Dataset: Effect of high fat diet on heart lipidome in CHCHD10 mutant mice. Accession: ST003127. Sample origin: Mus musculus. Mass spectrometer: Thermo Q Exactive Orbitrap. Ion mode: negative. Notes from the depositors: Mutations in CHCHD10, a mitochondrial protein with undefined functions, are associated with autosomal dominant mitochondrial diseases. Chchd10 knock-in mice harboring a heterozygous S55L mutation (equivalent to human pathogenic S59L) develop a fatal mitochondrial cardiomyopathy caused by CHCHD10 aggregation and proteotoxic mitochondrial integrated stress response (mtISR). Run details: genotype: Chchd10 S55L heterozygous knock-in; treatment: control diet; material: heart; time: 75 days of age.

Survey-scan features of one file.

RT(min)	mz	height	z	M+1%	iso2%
17.00	747.573	5.7e5	-	-	-
17.02	699.496	1.2e5	-	-	-
17.04	203.855	1.6e5	-	-	-
17.06	815.505	5.1e5	-	-	-
17.06	1496.043	4.0e5	-	-	-
17.06	849.548	2.2e5	-	-	-
17.06	930.539	1.7e5	-	-	-
17.07	207.146	4.1e5	-	-	-
17.09	207.397	2.1e5	-	-	-
17.09	976.507	1.5e5	-	-	-
17.09	203.984	4.9e4	-	-	-
17.11	866.583	2.1e5	-	-	-
17.13	1596.113	2.5e5	-	-	-
17.13	816.510	2.4e5	-	-	-
17.13	783.641	1.7e5	-	-	-
17.13	876.574	1.3e5	-	-	-
17.15	825.549	4.0e5	-	-	-
17.15	958.532	2.5e5	1	60	-
17.15	912.537	2.5e5	1	61	-
17.15	880.547	2.1e5	-	-	-
17.15	822.564	1.5e5	-	-	-
17.17	289.056	8.2e4	-	-	-
17.19	857.516	2.2e5	1	75	-
17.19	747.559	1.5e5	-	-	-
17.19	954.541	1.2e5	-	-	-
17.19	689.559	1.1e5	-	-	-
17.19	831.499	1.1e5	-	-	-
17.19	236.105	8.7e4	-	-	-
17.19	894.546	8.5e4	-	-	-
17.21	840.576	3.9e5	1	56	-
17.21	748.565	1.6e5	-	-	-
17.21	772.528	1.3e5	-	-	-
17.21	1065.995	8.5e4	-	-	-
17.23	808.549	2.0e5	-	-	-
17.23	874.482	1.7e5	-	-	-
17.23	1551.037	1.6e5	-	-	-
17.23	233.154	1.2e5	-	-	-
17.23	796.467	1.1e5	-	-	-
17.25	899.565	3.5e5	-	-	-
17.25	904.568	3.2e5	1	64	-
17.25	868.465	2.9e5	1	50	-
17.25	1502.017	2.6e5	-	-	-
17.25	1487.031	1.7e5	1	113	59
17.25	930.535	1.1e5	-	-	-
17.25	1443.089	1.0e5	-	-	-
17.27	1500.003	2.2e5	1	75	-
17.27	823.484	2.1e5	-	-	-
17.27	925.592	1.6e5	-	-	-
17.27	925.441	1.5e5	-	-	-
17.27	739.042	1.5e5	-	-	-
17.27	895.578	1.2e5	-	-	-
17.27	473.282	5.4e4	-	-	-
17.29	801.503	4.0e5	-	-	-
17.29	937.582	2.6e5	1	57	-
17.29	822.472	2.4e5	-	-	-
17.29	708.498	2.1e5	-	-	-
17.29	1525.094	2.1e5	-	-	-
17.29	886.439	1.6e5	-	-	-
17.29	1555.062	1.5e5	-	-	-
17.29	809.550	6.7e4	-	-	-
17.30	1526.036	5.7e5	1	102	94
17.30	1513.048	1.5e5	1	103	-
17.30	690.005	1.2e5	-	-	-
17.30	1521.070	7.6e4	-	-	-
17.32	1552.048	3.5e5	1	109	94
17.32	904.608	3.0e5	1	51	-
17.32	869.567	2.4e5	-	-	-
17.32	967.017	1.7e5	-	-	-
17.32	734.536	1.5e5	-	-	-
17.32	844.551	1.3e5	-	-	-
17.32	242.176	6.2e4	-	-	-
17.34	1556.103	3.3e5	1	132	57
17.34	1454.020	6.3e4	-	-	-
17.34	748.570	6.3e4	-	-	-
17.36	1524.090	4.7e5	-	-	-
17.36	696.497	3.5e5	-	-	-
17.36	761.553	2.2e5	-	-	-
17.36	1491.112	2.2e5	1	80	-
17.36	763.971	1.8e5	-	-	-
17.36	765.092	1.3e5	-	-	-
17.36	931.451	6.8e4	-	-	-
17.38	920.564	4.0e5	1	72	-
17.38	846.567	3.2e5	-	-	-
17.38	842.547	2.5e5	1	66	-
17.38	848.485	2.5e5	-	-	-
17.38	578.513	2.0e5	-	-	-
17.38	303.233	8.9e4	-	-	-
17.40	1517.128	3.6e5	1	94	-
17.40	561.523	3.5e5	1	20	-
17.40	827.520	2.7e5	-	-	-
17.40	894.481	2.5e5	1	78	-
17.40	1571.106	1.6e5	-	-	-
17.40	326.187	6.7e4	-	-	-
17.40	309.171	5.0e4	-	-	-
17.42	887.493	5.1e5	-	-	-
17.42	865.591	2.6e5	-	-	-
17.42	887.449	2.4e5	-	-	-
17.42	828.494	2.3e5	-	-	-
17.42	958.520	2.2e5	-	-	-
17.42	892.579	1.2e5	-	-	-
